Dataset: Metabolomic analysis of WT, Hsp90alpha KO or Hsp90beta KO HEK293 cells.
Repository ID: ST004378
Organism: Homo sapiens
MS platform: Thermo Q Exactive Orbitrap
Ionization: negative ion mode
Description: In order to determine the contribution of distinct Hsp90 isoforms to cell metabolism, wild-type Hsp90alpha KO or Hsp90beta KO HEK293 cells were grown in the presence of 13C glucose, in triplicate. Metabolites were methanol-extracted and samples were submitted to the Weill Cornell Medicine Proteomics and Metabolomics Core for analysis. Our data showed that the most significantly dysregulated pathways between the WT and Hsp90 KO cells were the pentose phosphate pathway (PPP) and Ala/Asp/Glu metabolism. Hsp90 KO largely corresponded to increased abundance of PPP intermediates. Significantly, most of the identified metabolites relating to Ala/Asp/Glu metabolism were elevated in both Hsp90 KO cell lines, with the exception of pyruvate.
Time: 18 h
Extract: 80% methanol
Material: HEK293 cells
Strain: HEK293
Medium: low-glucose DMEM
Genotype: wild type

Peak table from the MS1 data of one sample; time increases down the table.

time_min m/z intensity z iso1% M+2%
20.02 156.030 7.3e4 - - -
20.02 171.041 6.8e4 - - -
20.02 179.034 6.6e4 - - -
20.02 215.010 5.2e4 - - -
20.02 194.989 5.1e4 - - -
20.02 136.015 5.0e4 - - -
20.02 148.025 4.9e4 - - -
20.02 130.051 4.7e4 - - -
20.02 156.041 4.6e4 - - -
20.02 115.004 4.6e4 - - -
20.02 166.026 4.6e4 - - -
20.02 115.999 4.4e4 - - -
20.02 142.015 4.1e4 - - -
20.02 154.026 3.7e4 - - -
20.02 155.010 3.5e4 - - -
20.02 169.025 3.4e4 - - -
20.02 152.023 3.2e4 - - -
20.05 108.020 3.6e5 1 4 -
20.05 125.036 3.3e5 - - -
20.05 120.020 2.5e5 1 4 -
20.05 140.047 1.5e5 - - -
20.05 82.017 1.4e5 - - -
20.05 169.062 1.3e5 1 8 -
20.05 118.041 1.3e5 - - -
20.05 121.041 1.2e5 1 6 18
20.05 123.020 1.2e5 - - -
20.05 109.004 1.0e5 - - -
20.05 107.013 1.0e5 - - -
20.05 118.005 9.1e4 - - -
20.05 79.030 8.3e4 - - -
20.05 119.025 8.0e4 - - -
20.05 132.020 7.6e4 - - -
20.05 121.028 7.0e4 - - -
20.05 147.031 5.7e4 - - -
20.05 135.031 5.5e4 - - -
20.05 79.018 5.4e4 - - -
20.05 106.017 5.2e4 - - -
20.05 82.041 4.7e4 - - -
20.05 154.015 4.1e4 - - -
20.05 129.056 4.0e4 - - -
20.05 112.052 3.6e4 - - -
20.05 121.052 3.4e4 - - -
20.05 159.031 3.2e4 - - -
20.07 102.010 5.0e4 - - -
20.07 119.049 3.4e4 - - -
20.07 130.028 3.1e4 - - -
20.07 143.036 2.9e4 - - -
20.09 93.009 3.5e5 - - -
20.09 80.002 2.7e5 - - -
20.09 104.025 1.5e5 - - -
20.09 89.015 1.1e5 - - -
20.09 96.033 5.7e4 - - -
20.09 105.009 4.5e4 - - -
20.09 121.004 2.9e4 - - -
20.11 96.009 3.8e5 1 4 -
20.11 91.030 3.7e5 - - -
20.11 96.970 3.7e5 - - -
20.11 122.036 3.4e5 1 6 8
20.11 116.035 3.4e5 1 4 -
20.11 103.004 3.2e5 - - -
20.11 74.025 3.2e5 - - -
20.11 86.025 3.1e5 1 4 -
20.11 136.052 3.0e5 - - -
20.11 88.988 3.0e5 - - -
20.11 88.004 2.9e5 - - -
20.11 100.004 2.5e5 - - -
20.11 73.017 2.5e5 - - -
20.11 82.030 2.2e5 - - -
20.11 124.052 2.1e5 - - -
20.11 110.036 2.1e5 - - -
20.11 112.004 2.0e5 - - -
20.11 112.986 2.0e5 - - -
20.11 97.004 1.8e5 - - -
20.11 89.024 1.8e5 - - -
20.11 112.999 1.8e5 1 9 -
20.11 94.005 1.6e5 - - -
20.11 90.020 1.6e5 - - -
20.11 127.051 1.4e5 - - -
20.11 101.024 1.4e5 - - -
20.11 115.051 1.4e5 - - -
20.11 118.015 1.3e5 - - -
20.11 89.996 1.1e5 - - -
20.11 110.025 1.1e5 - - -
20.11 87.020 1.1e5 - - -
20.11 72.009 1.1e5 - - -
20.11 115.015 1.0e5 - - -
20.11 112.040 1.0e5 - - -
20.11 100.040 9.4e4 - - -
20.11 101.036 9.2e4 - - -
20.11 120.057 8.5e4 - - -
20.11 112.015 7.8e4 - - -
20.11 99.009 7.8e4 - - -
20.11 73.029 7.4e4 - - -
20.11 154.062 7.2e4 - - -
20.11 103.999 7.1e4 - - -
20.11 143.046 7.1e4 - - -
20.11 123.056 5.7e4 - - -
20.11 155.002 5.3e4 - - -
20.11 80.917 4.7e4 - - -
20.11 157.062 4.7e4 - - -
20.11 78.919 4.3e4 - - -
20.11 144.992 3.8e4 - - -
20.11 177.041 3.7e4 - - -
20.11 127.999 3.7e4 - - -
20.11 108.057 3.5e4 - - -
20.11 129.019 3.1e4 - - -
20.11 244.985 3.0e4 - - -
20.11 71.014 2.9e4 - - -
